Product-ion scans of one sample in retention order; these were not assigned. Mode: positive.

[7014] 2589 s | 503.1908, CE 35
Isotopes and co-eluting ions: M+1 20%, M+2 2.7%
160.9518 (rel. int. 9)
174.9544 (rel. int. 7)
179.1113 (rel. int. 3)
187.0700 (rel. int. 3)
217.0664 (rel. int. 4)
291.1225 (rel. int. 8)
311.1413 (rel. int. 34)
323.1291 (rel. int. 100)
340.9878 (rel. int. 21)
485.0830 (rel. int. 16)

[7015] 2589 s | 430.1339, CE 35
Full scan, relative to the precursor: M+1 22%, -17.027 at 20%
203.0344 (rel. int. 11)
231.0482 (rel. int. 16)
248.8701 (rel. int. 28)
305.0948 (rel. int. 17)
358.3860 (rel. int. 9)
371.1920 (rel. int. 100)
372.1415 (rel. int. 17)
394.9597 (rel. int. 13)
411.2915 (rel. int. 77)
412.7796 (rel. int. 8)

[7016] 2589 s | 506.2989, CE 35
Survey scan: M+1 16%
146.9972 (rel. int. 4)
190.9830 (rel. int. 3)
235.0397 (rel. int. 3)
278.9826 (rel. int. 2)
411.0788 (rel. int. 6)
453.0257 (rel. int. 100)
471.1544 (rel. int. 3)

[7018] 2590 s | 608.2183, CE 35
181.0503 (rel. int. 7)
205.0734 (rel. int. 14)
247.1389 (rel. int. 16)
271.1616 (rel. int. 6)
289.1750 (rel. int. 13)
375.1050 (rel. int. 5)
393.1069 (rel. int. 23)
410.9744 (rel. int. 7)
590.6203 (rel. int. 8)
591.2482 (rel. int. 100)

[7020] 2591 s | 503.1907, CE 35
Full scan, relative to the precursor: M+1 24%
161.0836 (rel. int. 8)
175.0511 (rel. int. 9)
187.0263 (rel. int. 3)
217.1587 (rel. int. 4)
291.2138 (rel. int. 10)
311.1864 (rel. int. 36)
323.2046 (rel. int. 100)
341.0798 (rel. int. 25)
484.5875 (rel. int. 3)
485.3306 (rel. int. 9)

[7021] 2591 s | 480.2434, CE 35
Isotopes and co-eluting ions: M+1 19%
151.1341 (rel. int. 21)
197.0614 (rel. int. 92)
318.2612 (rel. int. 24)
408.8946 (rel. int. 20)
416.8213 (rel. int. 27)
426.9504 (rel. int. 34)
444.2649 (rel. int. 20)
445.0917 (rel. int. 36)
462.2389 (rel. int. 100)
463.0396 (rel. int. 70)

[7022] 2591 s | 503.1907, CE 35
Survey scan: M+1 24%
161.0619 (rel. int. 7)
175.0517 (rel. int. 6)
292.2051 (rel. int. 7)
311.1250 (rel. int. 19)
312.2450 (rel. int. 41)
323.1263 (rel. int. 37)
324.1178 (rel. int. 100)
341.1245 (rel. int. 11)
342.1208 (rel. int. 21)
486.1254 (rel. int. 11)

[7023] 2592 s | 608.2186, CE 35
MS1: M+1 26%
180.9471 (rel. int. 11)
205.0687 (rel. int. 34)
247.1811 (rel. int. 31)
289.0884 (rel. int. 34)
375.0267 (rel. int. 13)
392.4792 (rel. int. 14)
393.1835 (rel. int. 42)
410.9117 (rel. int. 14)
428.9034 (rel. int. 26)
591.2153 (rel. int. 100)

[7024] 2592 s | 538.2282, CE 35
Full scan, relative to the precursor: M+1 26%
193.0666 (rel. int. 2)
279.1599 (rel. int. 3)
311.1163 (rel. int. 25)
323.2093 (rel. int. 25)
341.1721 (rel. int. 33)
358.2099 (rel. int. 2)
358.9463 (rel. int. 15)
502.1929 (rel. int. 20)
503.0157 (rel. int. 100)
520.2694 (rel. int. 2)

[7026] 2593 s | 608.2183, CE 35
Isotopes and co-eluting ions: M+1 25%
181.0854 (rel. int. 14)
205.1226 (rel. int. 60)
247.1490 (rel. int. 55)
289.1089 (rel. int. 52)
375.1204 (rel. int. 31)
392.9960 (rel. int. 100)
410.9866 (rel. int. 27)
428.1308 (rel. int. 16)
428.8853 (rel. int. 43)
591.2559 (rel. int. 74)

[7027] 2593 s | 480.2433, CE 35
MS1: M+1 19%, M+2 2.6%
197.0860 (rel. int. 87)
283.2155 (rel. int. 24)
317.9387 (rel. int. 82)
408.7862 (rel. int. 49)
417.1180 (rel. int. 27)
427.0207 (rel. int. 22)
443.8925 (rel. int. 41)
445.0186 (rel. int. 78)
462.3011 (rel. int. 100)
471.2725 (rel. int. 43)

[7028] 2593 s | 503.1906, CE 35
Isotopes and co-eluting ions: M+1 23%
161.0278 (rel. int. 7)
175.0824 (rel. int. 9)
292.1749 (rel. int. 9)
311.0422 (rel. int. 18)
312.2081 (rel. int. 45)
323.1949 (rel. int. 46)
324.2294 (rel. int. 100)
341.0297 (rel. int. 10)
342.0376 (rel. int. 25)
486.2049 (rel. int. 12)

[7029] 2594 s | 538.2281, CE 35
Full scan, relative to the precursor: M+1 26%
311.1111 (rel. int. 24)
323.1225 (rel. int. 20)
329.2147 (rel. int. 3)
340.9708 (rel. int. 34)
358.2422 (rel. int. 5)
359.0161 (rel. int. 15)
502.2755 (rel. int. 14)
502.9379 (rel. int. 100)

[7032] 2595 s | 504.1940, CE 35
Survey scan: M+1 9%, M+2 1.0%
161.0872 (rel. int. 9)
175.0894 (rel. int. 8)
292.1730 (rel. int. 9)
311.1122 (rel. int. 20)
312.1248 (rel. int. 38)
323.1509 (rel. int. 48)
324.2101 (rel. int. 100)
341.0840 (rel. int. 10)
342.1226 (rel. int. 22)
486.1077 (rel. int. 11)

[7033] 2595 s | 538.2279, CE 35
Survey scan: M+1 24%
193.0096 (rel. int. 3)
279.1517 (rel. int. 2)
311.1490 (rel. int. 26)
323.1077 (rel. int. 22)
329.1530 (rel. int. 4)
340.9787 (rel. int. 34)
358.8265 (rel. int. 22)
502.0828 (rel. int. 11)
502.9169 (rel. int. 100)

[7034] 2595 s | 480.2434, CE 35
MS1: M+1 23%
186.9641 (rel. int. 16)
196.9635 (rel. int. 64)
392.2173 (rel. int. 15)
409.1633 (rel. int. 16)
426.4567 (rel. int. 33)
444.2913 (rel. int. 20)
445.1109 (rel. int. 45)
455.7050 (rel. int. 20)
462.3371 (rel. int. 100)
463.0967 (rel. int. 20)

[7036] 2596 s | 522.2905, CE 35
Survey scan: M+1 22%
175.1598 (rel. int. 25)
192.9641 (rel. int. 11)
274.1866 (rel. int. 7)
315.0069 (rel. int. 13)
467.1760 (rel. int. 11)
468.3500 (rel. int. 19)
469.0154 (rel. int. 100)
478.2000 (rel. int. 29)
489.9438 (rel. int. 9)
504.2002 (rel. int. 17)

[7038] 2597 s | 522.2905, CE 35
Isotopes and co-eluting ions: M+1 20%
175.1736 (rel. int. 8)
193.1309 (rel. int. 7)
466.8298 (rel. int. 6)
468.3342 (rel. int. 14)
469.1026 (rel. int. 100)
478.2835 (rel. int. 22)
486.4677 (rel. int. 11)
503.5546 (rel. int. 8)
504.3096 (rel. int. 16)
505.2176 (rel. int. 6)

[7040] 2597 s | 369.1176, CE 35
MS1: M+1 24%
136.9008 (rel. int. 10)
141.0302 (rel. int. 9)
192.9821 (rel. int. 100)
215.0668 (rel. int. 40)
235.0495 (rel. int. 53)
277.0323 (rel. int. 9)
305.1262 (rel. int. 11)
333.0243 (rel. int. 17)
340.8682 (rel. int. 8)
351.2244 (rel. int. 33)

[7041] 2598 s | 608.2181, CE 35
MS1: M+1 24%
230.9848 (rel. int. 30)
248.9426 (rel. int. 20)
271.0803 (rel. int. 43)
272.1563 (rel. int. 66)
394.3294 (rel. int. 21)
395.1155 (rel. int. 19)
424.8190 (rel. int. 56)
477.9830 (rel. int. 25)
497.0891 (rel. int. 42)
592.3188 (rel. int. 100)

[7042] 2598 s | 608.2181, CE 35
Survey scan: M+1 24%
206.0357 (rel. int. 7)
271.1695 (rel. int. 100)
393.2918 (rel. int. 10)
394.1595 (rel. int. 22)
429.0894 (rel. int. 18)
429.9121 (rel. int. 8)
433.1910 (rel. int. 11)
565.2186 (rel. int. 9)
591.2440 (rel. int. 73)
592.3122 (rel. int. 22)

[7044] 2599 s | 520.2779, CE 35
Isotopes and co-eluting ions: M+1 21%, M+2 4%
191.0471 (rel. int. 3)
249.0055 (rel. int. 4)
293.0507 (rel. int. 2)
337.1116 (rel. int. 2)
425.0359 (rel. int. 5)
466.9161 (rel. int. 100)
484.1135 (rel. int. 2)
484.9804 (rel. int. 6)
502.2749 (rel. int. 2)

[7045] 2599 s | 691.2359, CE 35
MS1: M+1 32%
247.2557 (rel. int. 4)
253.1815 (rel. int. 6)
271.0673 (rel. int. 100)
289.2459 (rel. int. 19)
379.2280 (rel. int. 5)
385.1793 (rel. int. 13)
403.2515 (rel. int. 17)
421.2043 (rel. int. 43)
541.3112 (rel. int. 26)
559.1566 (rel. int. 30)

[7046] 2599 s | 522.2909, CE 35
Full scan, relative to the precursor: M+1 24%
175.0176 (rel. int. 4)
426.8701 (rel. int. 4)
466.8331 (rel. int. 7)
468.9176 (rel. int. 100)
478.1525 (rel. int. 5)
486.1712 (rel. int. 3)
486.8881 (rel. int. 6)
504.3314 (rel. int. 3)

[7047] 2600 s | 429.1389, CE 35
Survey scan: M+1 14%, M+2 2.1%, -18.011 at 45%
295.0862 (rel. int. 21)
304.9343 (rel. int. 12)
309.3486 (rel. int. 16)
331.2526 (rel. int. 22)
339.2257 (rel. int. 22)
368.3288 (rel. int. 10)
371.2757 (rel. int. 100)
383.3037 (rel. int. 17)
398.9817 (rel. int. 27)
401.4176 (rel. int. 15)

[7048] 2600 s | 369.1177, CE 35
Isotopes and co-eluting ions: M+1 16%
193.0123 (rel. int. 100)
215.0206 (rel. int. 28)
235.1049 (rel. int. 33)
271.0374 (rel. int. 9)
272.2591 (rel. int. 7)
276.9816 (rel. int. 10)
302.6834 (rel. int. 8)
333.2110 (rel. int. 32)
340.3479 (rel. int. 6)
351.1199 (rel. int. 31)

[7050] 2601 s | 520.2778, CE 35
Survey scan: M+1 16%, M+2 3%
191.0088 (rel. int. 2)
249.0599 (rel. int. 4)
293.0241 (rel. int. 3)
337.0410 (rel. int. 3)
424.9255 (rel. int. 5)
438.9524 (rel. int. 3)
466.3676 (rel. int. 13)
467.0320 (rel. int. 100)
484.2140 (rel. int. 3)
484.9590 (rel. int. 5)

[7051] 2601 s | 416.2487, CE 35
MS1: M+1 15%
147.0705 (rel. int. 3)
190.9155 (rel. int. 5)
235.0677 (rel. int. 5)
279.1687 (rel. int. 3)
352.9625 (rel. int. 12)
399.1431 (rel. int. 100)

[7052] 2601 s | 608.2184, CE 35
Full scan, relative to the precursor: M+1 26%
206.0894 (rel. int. 8)
248.1191 (rel. int. 11)
271.0218 (rel. int. 100)
343.1053 (rel. int. 14)
394.0490 (rel. int. 25)
429.8624 (rel. int. 10)
433.0819 (rel. int. 8)
447.2878 (rel. int. 15)
591.1918 (rel. int. 58)
592.2717 (rel. int. 12)

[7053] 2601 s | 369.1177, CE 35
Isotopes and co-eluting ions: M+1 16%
137.0135 (rel. int. 7)
140.9293 (rel. int. 7)
193.0110 (rel. int. 100)
196.9973 (rel. int. 10)
215.0864 (rel. int. 32)
233.0546 (rel. int. 6)
235.0964 (rel. int. 27)
277.0809 (rel. int. 14)
333.1688 (rel. int. 20)
351.1524 (rel. int. 20)

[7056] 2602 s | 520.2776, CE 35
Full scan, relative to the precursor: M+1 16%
191.0522 (rel. int. 2)
235.0302 (rel. int. 2)
248.9594 (rel. int. 4)
337.0685 (rel. int. 2)
425.0486 (rel. int. 6)
439.1971 (rel. int. 3)
466.3345 (rel. int. 11)
466.9882 (rel. int. 100)
484.1159 (rel. int. 3)
485.0079 (rel. int. 8)

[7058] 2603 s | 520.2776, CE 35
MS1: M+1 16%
248.9275 (rel. int. 2)
426.2000 (rel. int. 4)
467.2273 (rel. int. 21)
468.0182 (rel. int. 100)
484.8407 (rel. int. 4)
485.5547 (rel. int. 6)
486.1890 (rel. int. 3)
503.2533 (rel. int. 3)

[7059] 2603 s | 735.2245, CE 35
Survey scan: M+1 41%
271.0616 (rel. int. 7)
297.2005 (rel. int. 7)
315.2356 (rel. int. 20)
333.1457 (rel. int. 26)
411.1984 (rel. int. 8)
429.2356 (rel. int. 5)
447.2034 (rel. int. 6)
465.3140 (rel. int. 17)
585.2695 (rel. int. 4)
603.1714 (rel. int. 100)

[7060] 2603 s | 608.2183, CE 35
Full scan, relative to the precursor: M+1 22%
230.8351 (rel. int. 23)
271.1034 (rel. int. 47)
272.1429 (rel. int. 36)
343.1889 (rel. int. 23)
344.2972 (rel. int. 22)
389.1203 (rel. int. 23)
406.8232 (rel. int. 62)
412.7858 (rel. int. 22)
425.0251 (rel. int. 54)
592.1786 (rel. int. 100)

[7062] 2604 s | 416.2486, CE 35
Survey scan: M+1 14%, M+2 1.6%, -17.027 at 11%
147.0930 (rel. int. 5)
190.8263 (rel. int. 4)
235.0049 (rel. int. 6)
279.0099 (rel. int. 4)
323.1882 (rel. int. 2)
352.4073 (rel. int. 2)
353.0160 (rel. int. 12)
399.1599 (rel. int. 100)

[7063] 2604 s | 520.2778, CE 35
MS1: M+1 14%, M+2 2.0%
249.1607 (rel. int. 2)
426.0725 (rel. int. 5)
440.1846 (rel. int. 3)
467.2250 (rel. int. 19)
467.9571 (rel. int. 100)
485.3742 (rel. int. 7)
486.1149 (rel. int. 5)

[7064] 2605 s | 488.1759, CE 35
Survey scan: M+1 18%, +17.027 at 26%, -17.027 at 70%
144.9687 (rel. int. 6)
162.9347 (rel. int. 16)
271.0977 (rel. int. 4)
289.1282 (rel. int. 38)
306.0049 (rel. int. 4)
306.9995 (rel. int. 100)
453.0161 (rel. int. 4)
469.5707 (rel. int. 10)
470.1902 (rel. int. 38)
470.8791 (rel. int. 63)

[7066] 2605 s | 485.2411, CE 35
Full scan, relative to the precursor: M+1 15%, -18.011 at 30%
191.1296 (rel. int. 8)
289.1521 (rel. int. 13)
323.1738 (rel. int. 27)
333.1007 (rel. int. 23)
335.2291 (rel. int. 19)
353.2652 (rel. int. 14)
441.2416 (rel. int. 47)
449.2773 (rel. int. 11)
467.2331 (rel. int. 100)
468.2412 (rel. int. 12)

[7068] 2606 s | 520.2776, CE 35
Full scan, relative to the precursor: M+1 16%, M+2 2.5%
425.1633 (rel. int. 3)
426.0930 (rel. int. 8)
440.1726 (rel. int. 3)
467.5411 (rel. int. 54)
468.2037 (rel. int. 100)
484.7341 (rel. int. 3)
485.7408 (rel. int. 14)
503.3038 (rel. int. 2)

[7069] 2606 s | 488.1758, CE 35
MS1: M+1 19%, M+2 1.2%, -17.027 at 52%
145.0022 (rel. int. 4)
162.9264 (rel. int. 12)
288.9956 (rel. int. 51)
307.0532 (rel. int. 99)
336.1703 (rel. int. 3)
429.4023 (rel. int. 3)
442.6719 (rel. int. 4)
452.9373 (rel. int. 5)
469.9996 (rel. int. 55)
470.7476 (rel. int. 100)

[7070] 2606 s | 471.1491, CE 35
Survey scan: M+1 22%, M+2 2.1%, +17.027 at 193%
223.0505 (rel. int. 12)
289.1375 (rel. int. 23)
309.3130 (rel. int. 7)
331.0020 (rel. int. 12)
355.1964 (rel. int. 13)
383.1240 (rel. int. 12)
425.0417 (rel. int. 16)
427.2895 (rel. int. 100)
443.2201 (rel. int. 10)
453.3385 (rel. int. 57)

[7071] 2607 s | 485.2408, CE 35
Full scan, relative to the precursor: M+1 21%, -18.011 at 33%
191.0049 (rel. int. 5)
289.1094 (rel. int. 15)
323.2183 (rel. int. 21)
333.1396 (rel. int. 20)
335.2280 (rel. int. 12)
353.4076 (rel. int. 8)
399.1873 (rel. int. 5)
425.2210 (rel. int. 7)
441.3120 (rel. int. 32)
467.2776 (rel. int. 100)

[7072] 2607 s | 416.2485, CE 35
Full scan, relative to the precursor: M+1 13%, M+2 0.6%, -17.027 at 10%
147.0739 (rel. int. 3)
190.9874 (rel. int. 3)
234.9353 (rel. int. 4)
236.0746 (rel. int. 3)
278.9188 (rel. int. 2)
279.9980 (rel. int. 3)
353.2990 (rel. int. 8)
354.1523 (rel. int. 12)
399.1906 (rel. int. 32)
400.2012 (rel. int. 100)

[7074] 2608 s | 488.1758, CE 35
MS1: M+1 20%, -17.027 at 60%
144.9287 (rel. int. 4)
162.9959 (rel. int. 20)
270.8202 (rel. int. 6)
288.9234 (rel. int. 42)
307.0027 (rel. int. 100)
469.1794 (rel. int. 6)
470.0312 (rel. int. 20)
470.6718 (rel. int. 65)

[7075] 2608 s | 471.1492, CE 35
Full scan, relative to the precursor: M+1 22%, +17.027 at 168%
223.1515 (rel. int. 9)
289.0220 (rel. int. 16)
291.2047 (rel. int. 10)
303.1546 (rel. int. 13)
339.2427 (rel. int. 7)
399.0273 (rel. int. 9)
425.3704 (rel. int. 10)
427.2595 (rel. int. 100)
442.7744 (rel. int. 13)
453.2873 (rel. int. 50)

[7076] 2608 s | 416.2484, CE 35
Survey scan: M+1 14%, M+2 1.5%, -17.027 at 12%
147.0114 (rel. int. 3)
190.8864 (rel. int. 3)
235.0014 (rel. int. 3)
236.1220 (rel. int. 3)
279.9901 (rel. int. 3)
324.0855 (rel. int. 3)
353.2099 (rel. int. 6)
353.9770 (rel. int. 12)
399.2537 (rel. int. 28)
400.1432 (rel. int. 100)

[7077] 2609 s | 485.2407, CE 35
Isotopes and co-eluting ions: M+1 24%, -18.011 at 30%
289.1737 (rel. int. 7)
305.2290 (rel. int. 8)
317.1780 (rel. int. 5)
323.1984 (rel. int. 26)
333.0251 (rel. int. 15)
335.2266 (rel. int. 9)
404.4770 (rel. int. 5)
441.2710 (rel. int. 26)
467.3278 (rel. int. 100)
468.4142 (rel. int. 5)

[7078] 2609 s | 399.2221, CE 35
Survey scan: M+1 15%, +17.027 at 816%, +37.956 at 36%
133.1717 (rel. int. 8)
190.9702 (rel. int. 19)
212.9732 (rel. int. 14)
235.0405 (rel. int. 9)
279.1536 (rel. int. 13)
289.2439 (rel. int. 12)
353.0458 (rel. int. 37)
357.0401 (rel. int. 22)
366.9648 (rel. int. 8)
381.3143 (rel. int. 100)

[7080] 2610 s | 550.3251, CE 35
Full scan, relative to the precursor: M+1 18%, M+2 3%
191.0842 (rel. int. 5)
235.0505 (rel. int. 5)
279.0139 (rel. int. 3)
323.0398 (rel. int. 4)
454.9650 (rel. int. 6)
468.0104 (rel. int. 3)
497.0885 (rel. int. 100)

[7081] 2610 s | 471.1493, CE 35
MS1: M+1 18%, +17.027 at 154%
235.1300 (rel. int. 20)
289.0521 (rel. int. 22)
309.3320 (rel. int. 13)
349.7399 (rel. int. 10)
384.9719 (rel. int. 11)
425.2152 (rel. int. 13)
427.2348 (rel. int. 100)
443.1948 (rel. int. 12)
452.8386 (rel. int. 33)
453.4515 (rel. int. 22)

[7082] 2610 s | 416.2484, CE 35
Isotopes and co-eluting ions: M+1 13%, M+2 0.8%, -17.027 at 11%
147.0635 (rel. int. 4)
191.0434 (rel. int. 3)
234.8800 (rel. int. 4)
235.9981 (rel. int. 5)
280.0268 (rel. int. 3)
324.1540 (rel. int. 2)
353.0391 (rel. int. 7)
354.0475 (rel. int. 13)
399.3744 (rel. int. 44)
400.1854 (rel. int. 100)

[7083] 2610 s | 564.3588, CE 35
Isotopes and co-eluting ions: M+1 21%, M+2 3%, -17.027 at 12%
473.2080 (rel. int. 23)
510.9713 (rel. int. 2)
546.6836 (rel. int. 13)
547.3042 (rel. int. 100)

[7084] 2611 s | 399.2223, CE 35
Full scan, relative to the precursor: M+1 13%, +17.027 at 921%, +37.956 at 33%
117.0662 (rel. int. 54)
169.0015 (rel. int. 58)
178.0899 (rel. int. 33)
190.9991 (rel. int. 47)
235.1271 (rel. int. 100)
279.0894 (rel. int. 62)
323.0599 (rel. int. 56)
352.7216 (rel. int. 98)
355.1767 (rel. int. 38)
381.0569 (rel. int. 54)

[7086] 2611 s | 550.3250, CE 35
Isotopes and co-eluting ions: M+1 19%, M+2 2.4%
190.9928 (rel. int. 6)
235.0672 (rel. int. 5)
279.0637 (rel. int. 3)
323.0099 (rel. int. 4)
455.0076 (rel. int. 7)
497.0944 (rel. int. 100)

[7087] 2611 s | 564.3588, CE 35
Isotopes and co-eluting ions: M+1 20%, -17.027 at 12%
473.2043 (rel. int. 20)
511.0630 (rel. int. 2)
547.1604 (rel. int. 100)

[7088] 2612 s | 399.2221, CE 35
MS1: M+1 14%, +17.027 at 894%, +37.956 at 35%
133.0829 (rel. int. 8)
147.0485 (rel. int. 26)
190.9225 (rel. int. 33)
235.0122 (rel. int. 46)
279.0410 (rel. int. 31)
294.9751 (rel. int. 12)
323.1586 (rel. int. 17)
352.8775 (rel. int. 100)
367.0894 (rel. int. 12)
381.2642 (rel. int. 9)

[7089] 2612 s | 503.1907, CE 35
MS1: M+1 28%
161.0678 (rel. int. 11)
175.0626 (rel. int. 14)
255.1462 (rel. int. 7)
291.2568 (rel. int. 15)
311.0457 (rel. int. 33)
323.1395 (rel. int. 100)
341.1855 (rel. int. 34)
458.9538 (rel. int. 5)
485.1647 (rel. int. 31)
494.2837 (rel. int. 5)

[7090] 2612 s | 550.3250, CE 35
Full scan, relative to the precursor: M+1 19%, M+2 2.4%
190.9592 (rel. int. 3)
235.0104 (rel. int. 4)
279.0291 (rel. int. 2)
323.0041 (rel. int. 3)
455.0676 (rel. int. 6)
497.0489 (rel. int. 100)
498.1568 (rel. int. 10)

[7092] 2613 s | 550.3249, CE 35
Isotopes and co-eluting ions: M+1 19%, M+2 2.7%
191.0009 (rel. int. 5)
235.0736 (rel. int. 5)
279.0692 (rel. int. 3)
322.9797 (rel. int. 4)
455.0105 (rel. int. 7)
497.0549 (rel. int. 100)

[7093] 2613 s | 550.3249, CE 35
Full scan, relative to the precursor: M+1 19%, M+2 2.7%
190.9491 (rel. int. 3)
234.9435 (rel. int. 3)
279.0358 (rel. int. 2)
323.0558 (rel. int. 2)
455.0176 (rel. int. 5)
497.0665 (rel. int. 100)
498.0823 (rel. int. 4)

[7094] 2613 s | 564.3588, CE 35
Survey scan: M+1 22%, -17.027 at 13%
473.2888 (rel. int. 21)
547.1605 (rel. int. 100)

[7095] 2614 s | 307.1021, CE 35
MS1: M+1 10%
145.0596 (rel. int. 22)
163.0262 (rel. int. 24)
187.1331 (rel. int. 22)
204.9719 (rel. int. 56)
222.9712 (rel. int. 19)
246.7210 (rel. int. 28)
279.1046 (rel. int. 34)
288.1463 (rel. int. 22)
289.1998 (rel. int. 100)
292.1180 (rel. int. 75)

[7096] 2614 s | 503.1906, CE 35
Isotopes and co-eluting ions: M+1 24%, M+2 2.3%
305.1898 (rel. int. 8)
311.1143 (rel. int. 33)
323.2133 (rel. int. 100)
341.0343 (rel. int. 38)
429.4193 (rel. int. 12)
454.7725 (rel. int. 10)
456.9749 (rel. int. 15)
459.2023 (rel. int. 9)
485.1830 (rel. int. 67)
487.1587 (rel. int. 10)

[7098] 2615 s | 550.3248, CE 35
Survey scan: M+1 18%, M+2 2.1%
190.9313 (rel. int. 3)
235.0587 (rel. int. 4)
278.9630 (rel. int. 2)
323.0448 (rel. int. 3)
455.0744 (rel. int. 5)
497.0936 (rel. int. 100)
498.1935 (rel. int. 5)

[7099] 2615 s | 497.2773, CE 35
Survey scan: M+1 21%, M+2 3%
146.9311 (rel. int. 92)
190.9439 (rel. int. 100)
235.0445 (rel. int. 81)
278.9461 (rel. int. 21)
317.1794 (rel. int. 15)
322.8907 (rel. int. 21)
335.1488 (rel. int. 20)
453.2530 (rel. int. 43)
455.0193 (rel. int. 32)
479.2066 (rel. int. 94)

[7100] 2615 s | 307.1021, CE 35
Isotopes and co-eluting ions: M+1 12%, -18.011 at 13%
127.0071 (rel. int. 27)
191.1389 (rel. int. 18)
204.9632 (rel. int. 11)
246.9816 (rel. int. 28)
264.1419 (rel. int. 13)
270.9272 (rel. int. 14)
275.1336 (rel. int. 11)
279.2473 (rel. int. 33)
289.0146 (rel. int. 100)
292.0041 (rel. int. 33)

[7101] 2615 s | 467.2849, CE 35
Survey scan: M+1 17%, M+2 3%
146.9962 (rel. int. 20)
191.0742 (rel. int. 18)
205.0121 (rel. int. 10)
278.9640 (rel. int. 7)
287.1541 (rel. int. 10)
305.2446 (rel. int. 26)
379.1545 (rel. int. 8)
421.2003 (rel. int. 13)
438.9917 (rel. int. 22)
449.1488 (rel. int. 100)

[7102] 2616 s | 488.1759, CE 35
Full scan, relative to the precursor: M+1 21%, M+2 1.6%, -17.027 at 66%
162.9991 (rel. int. 9)
288.8187 (rel. int. 20)
289.9565 (rel. int. 26)
306.9050 (rel. int. 50)
308.0268 (rel. int. 48)
327.2775 (rel. int. 17)
335.0814 (rel. int. 6)
453.2922 (rel. int. 9)
470.3414 (rel. int. 10)
471.5014 (rel. int. 100)

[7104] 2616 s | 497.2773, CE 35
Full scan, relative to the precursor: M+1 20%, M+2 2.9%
147.0675 (rel. int. 100)
191.0034 (rel. int. 92)
235.0527 (rel. int. 70)
279.0543 (rel. int. 20)
317.2672 (rel. int. 14)
322.9653 (rel. int. 18)
335.1712 (rel. int. 18)
453.2966 (rel. int. 23)
455.1131 (rel. int. 37)
479.3028 (rel. int. 63)

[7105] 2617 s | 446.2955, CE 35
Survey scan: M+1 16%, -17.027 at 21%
147.0865 (rel. int. 2)
429.1849 (rel. int. 100)

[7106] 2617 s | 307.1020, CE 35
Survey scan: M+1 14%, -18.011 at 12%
162.9524 (rel. int. 22)
177.1488 (rel. int. 33)
187.1141 (rel. int. 22)
226.1082 (rel. int. 18)
246.9612 (rel. int. 21)
260.9934 (rel. int. 30)
263.9496 (rel. int. 23)
279.2301 (rel. int. 42)
289.2486 (rel. int. 100)
292.0661 (rel. int. 45)

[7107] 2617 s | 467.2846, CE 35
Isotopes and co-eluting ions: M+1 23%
146.9483 (rel. int. 9)
190.9338 (rel. int. 27)
287.2182 (rel. int. 22)
291.1305 (rel. int. 11)
293.0446 (rel. int. 9)
305.2136 (rel. int. 37)
423.2575 (rel. int. 15)
431.2047 (rel. int. 9)
439.0320 (rel. int. 17)
449.2149 (rel. int. 100)

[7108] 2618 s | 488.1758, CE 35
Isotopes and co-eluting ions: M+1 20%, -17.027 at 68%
162.9411 (rel. int. 14)
288.9872 (rel. int. 22)
289.9659 (rel. int. 18)
306.9420 (rel. int. 57)
308.0349 (rel. int. 51)
327.2808 (rel. int. 26)
445.2174 (rel. int. 14)
471.1894 (rel. int. 100)
472.0336 (rel. int. 29)
479.7343 (rel. int. 7)

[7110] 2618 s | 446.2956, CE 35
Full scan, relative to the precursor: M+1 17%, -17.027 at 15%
147.0858 (rel. int. 2)
341.1360 (rel. int. 2)
429.1964 (rel. int. 100)

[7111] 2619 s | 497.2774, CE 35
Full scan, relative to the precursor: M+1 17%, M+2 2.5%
147.0401 (rel. int. 100)
191.0419 (rel. int. 100)
235.0561 (rel. int. 50)
279.0180 (rel. int. 39)
321.0528 (rel. int. 6)
323.0689 (rel. int. 16)
335.2214 (rel. int. 17)
453.1076 (rel. int. 18)
455.1310 (rel. int. 35)
479.2519 (rel. int. 82)

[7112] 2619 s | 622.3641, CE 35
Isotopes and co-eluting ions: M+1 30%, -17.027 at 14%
234.9494 (rel. int. 3)
279.0704 (rel. int. 2)
323.0552 (rel. int. 4)
353.0989 (rel. int. 2)
367.0941 (rel. int. 3)
411.1368 (rel. int. 3)
559.1933 (rel. int. 3)
587.2468 (rel. int. 10)
605.1688 (rel. int. 100)

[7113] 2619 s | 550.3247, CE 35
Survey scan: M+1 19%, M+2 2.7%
190.8962 (rel. int. 5)
193.0105 (rel. int. 4)
234.9867 (rel. int. 3)
237.0389 (rel. int. 4)
324.1000 (rel. int. 3)
456.0823 (rel. int. 5)
457.1411 (rel. int. 6)
497.5758 (rel. int. 34)
498.3420 (rel. int. 100)
499.1542 (rel. int. 97)

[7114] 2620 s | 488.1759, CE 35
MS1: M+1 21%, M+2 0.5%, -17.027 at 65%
162.8544 (rel. int. 10)
288.8779 (rel. int. 19)
289.9140 (rel. int. 18)
307.1493 (rel. int. 27)
308.0148 (rel. int. 30)
309.2774 (rel. int. 22)
327.3222 (rel. int. 29)
445.4162 (rel. int. 18)
461.2476 (rel. int. 10)
471.4134 (rel. int. 100)

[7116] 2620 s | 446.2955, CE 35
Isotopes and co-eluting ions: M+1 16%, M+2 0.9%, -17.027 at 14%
429.1415 (rel. int. 100)

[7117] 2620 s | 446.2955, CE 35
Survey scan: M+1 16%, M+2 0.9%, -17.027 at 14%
342.2508 (rel. int. 2)
429.4501 (rel. int. 28)
430.2924 (rel. int. 100)

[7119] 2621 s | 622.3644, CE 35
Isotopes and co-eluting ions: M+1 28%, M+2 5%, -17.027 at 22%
235.0920 (rel. int. 2)
279.0746 (rel. int. 3)
323.1216 (rel. int. 4)
353.1157 (rel. int. 2)
367.1718 (rel. int. 3)
411.0989 (rel. int. 3)
499.0524 (rel. int. 2)
559.1567 (rel. int. 3)
587.1592 (rel. int. 10)
605.1574 (rel. int. 100)

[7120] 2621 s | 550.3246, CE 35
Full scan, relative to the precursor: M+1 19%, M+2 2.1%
191.0390 (rel. int. 4)
192.9717 (rel. int. 4)
234.9556 (rel. int. 4)
237.0638 (rel. int. 4)
323.9832 (rel. int. 3)
456.2406 (rel. int. 6)
457.0314 (rel. int. 5)
497.4083 (rel. int. 19)
498.1773 (rel. int. 95)
499.0881 (rel. int. 100)

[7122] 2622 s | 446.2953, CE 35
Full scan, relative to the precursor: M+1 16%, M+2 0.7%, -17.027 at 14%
430.1130 (rel. int. 100)

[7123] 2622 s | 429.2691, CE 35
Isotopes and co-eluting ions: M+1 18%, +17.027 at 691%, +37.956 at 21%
133.0303 (rel. int. 76)
147.0277 (rel. int. 100)
176.9974 (rel. int. 42)
221.1133 (rel. int. 30)
253.0930 (rel. int. 12)
265.1867 (rel. int. 27)
308.9479 (rel. int. 26)
341.0989 (rel. int. 48)
385.2619 (rel. int. 35)
411.1204 (rel. int. 23)

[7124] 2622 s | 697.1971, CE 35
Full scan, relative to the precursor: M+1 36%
271.0507 (rel. int. 85)
313.2141 (rel. int. 3)
367.1429 (rel. int. 2)
403.0974 (rel. int. 16)
433.0627 (rel. int. 38)
565.0598 (rel. int. 100)

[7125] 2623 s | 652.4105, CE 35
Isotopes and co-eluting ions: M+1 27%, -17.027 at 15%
265.1366 (rel. int. 2)
309.1620 (rel. int. 2)
353.1608 (rel. int. 2)
397.2888 (rel. int. 2)
547.2982 (rel. int. 2)
591.3913 (rel. int. 3)
635.2445 (rel. int. 100)

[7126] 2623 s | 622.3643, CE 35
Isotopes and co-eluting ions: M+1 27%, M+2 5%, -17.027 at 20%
235.0762 (rel. int. 4)
279.1269 (rel. int. 2)
323.1627 (rel. int. 4)
367.1246 (rel. int. 3)
411.0637 (rel. int. 2)
517.2764 (rel. int. 3)
559.0814 (rel. int. 3)
587.3128 (rel. int. 10)
604.5660 (rel. int. 10)
605.1758 (rel. int. 100)

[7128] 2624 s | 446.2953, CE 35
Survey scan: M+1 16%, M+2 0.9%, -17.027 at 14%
430.0660 (rel. int. 100)

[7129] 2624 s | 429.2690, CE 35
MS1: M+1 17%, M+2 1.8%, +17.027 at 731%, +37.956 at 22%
132.9621 (rel. int. 82)
146.9650 (rel. int. 100)
177.0485 (rel. int. 78)
221.0809 (rel. int. 42)
234.8447 (rel. int. 16)
265.0723 (rel. int. 38)
309.2087 (rel. int. 24)
341.1574 (rel. int. 70)
385.2786 (rel. int. 53)
410.9648 (rel. int. 24)

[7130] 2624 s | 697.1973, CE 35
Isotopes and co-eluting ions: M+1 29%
271.0264 (rel. int. 89)
313.1349 (rel. int. 3)
403.1054 (rel. int. 18)
433.1133 (rel. int. 37)
565.0723 (rel. int. 100)

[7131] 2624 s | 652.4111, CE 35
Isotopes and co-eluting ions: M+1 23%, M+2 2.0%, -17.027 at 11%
265.0461 (rel. int. 2)
309.0692 (rel. int. 3)
353.0457 (rel. int. 3)
397.1448 (rel. int. 3)
547.2920 (rel. int. 3)
591.3487 (rel. int. 3)
635.2393 (rel. int. 100)

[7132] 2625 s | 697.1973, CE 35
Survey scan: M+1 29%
271.0737 (rel. int. 88)
272.0994 (rel. int. 4)
313.1819 (rel. int. 3)
403.0942 (rel. int. 22)
404.2280 (rel. int. 3)
433.0301 (rel. int. 31)
434.1455 (rel. int. 3)
565.0289 (rel. int. 100)
566.0645 (rel. int. 13)
679.2203 (rel. int. 2)

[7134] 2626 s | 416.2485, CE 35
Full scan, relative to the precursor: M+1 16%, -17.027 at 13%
147.0426 (rel. int. 4)
191.0637 (rel. int. 4)
234.9001 (rel. int. 5)
278.9596 (rel. int. 4)
323.1639 (rel. int. 3)
353.0731 (rel. int. 10)
399.1862 (rel. int. 100)

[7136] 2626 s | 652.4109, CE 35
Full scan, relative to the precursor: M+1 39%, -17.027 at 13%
265.0829 (rel. int. 2)
309.0211 (rel. int. 3)
353.1419 (rel. int. 2)
397.2075 (rel. int. 3)
547.3144 (rel. int. 3)
591.2774 (rel. int. 3)
634.5507 (rel. int. 9)
635.2136 (rel. int. 100)

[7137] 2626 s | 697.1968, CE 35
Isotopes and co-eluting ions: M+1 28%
271.0734 (rel. int. 86)
272.1623 (rel. int. 5)
313.2892 (rel. int. 3)
403.0867 (rel. int. 20)
404.2000 (rel. int. 2)
433.0452 (rel. int. 26)
434.2280 (rel. int. 4)
565.0674 (rel. int. 100)
566.0695 (rel. int. 13)

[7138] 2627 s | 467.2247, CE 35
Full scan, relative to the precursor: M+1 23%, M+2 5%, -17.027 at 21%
161.1598 (rel. int. 13)
219.1636 (rel. int. 14)
287.2639 (rel. int. 24)
304.3080 (rel. int. 27)
305.1964 (rel. int. 58)
423.4070 (rel. int. 15)
429.1338 (rel. int. 14)
431.4239 (rel. int. 12)
448.3608 (rel. int. 38)
449.2991 (rel. int. 100)

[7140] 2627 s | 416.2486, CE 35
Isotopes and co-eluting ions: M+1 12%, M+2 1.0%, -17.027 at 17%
147.0435 (rel. int. 4)
190.9775 (rel. int. 4)
235.0919 (rel. int. 5)
279.0711 (rel. int. 4)
323.0063 (rel. int. 2)
352.9518 (rel. int. 13)
399.1221 (rel. int. 100)

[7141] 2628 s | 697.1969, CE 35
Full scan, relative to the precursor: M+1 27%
271.0372 (rel. int. 92)
272.0268 (rel. int. 4)
313.1841 (rel. int. 4)
403.1120 (rel. int. 21)
433.0432 (rel. int. 33)
434.0789 (rel. int. 3)
565.0361 (rel. int. 100)
566.1129 (rel. int. 12)

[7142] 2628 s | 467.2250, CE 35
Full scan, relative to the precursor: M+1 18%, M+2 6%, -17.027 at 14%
201.1783 (rel. int. 12)
286.7666 (rel. int. 28)
305.2061 (rel. int. 55)
390.0371 (rel. int. 16)
423.0818 (rel. int. 14)
439.4012 (rel. int. 13)
442.6830 (rel. int. 12)
448.4942 (rel. int. 26)
449.3505 (rel. int. 100)
457.8257 (rel. int. 19)

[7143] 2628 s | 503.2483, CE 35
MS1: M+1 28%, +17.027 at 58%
175.1843 (rel. int. 10)
311.1512 (rel. int. 24)
323.1617 (rel. int. 100)
341.1366 (rel. int. 32)
370.8729 (rel. int. 19)
441.1869 (rel. int. 20)
457.3533 (rel. int. 9)
459.2977 (rel. int. 29)
467.3834 (rel. int. 9)
485.3065 (rel. int. 79)

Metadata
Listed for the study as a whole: Petroselinum crispum, blank sample
Instrument: LTQ-FT (Thermo Fisher Scientific)
Run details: cultivar: Paramount; organism: Petroselinum crispum; treatment: greenhouse grown, 15N labeled; tissue: shoot
Project: LC-MS analysis of parsley
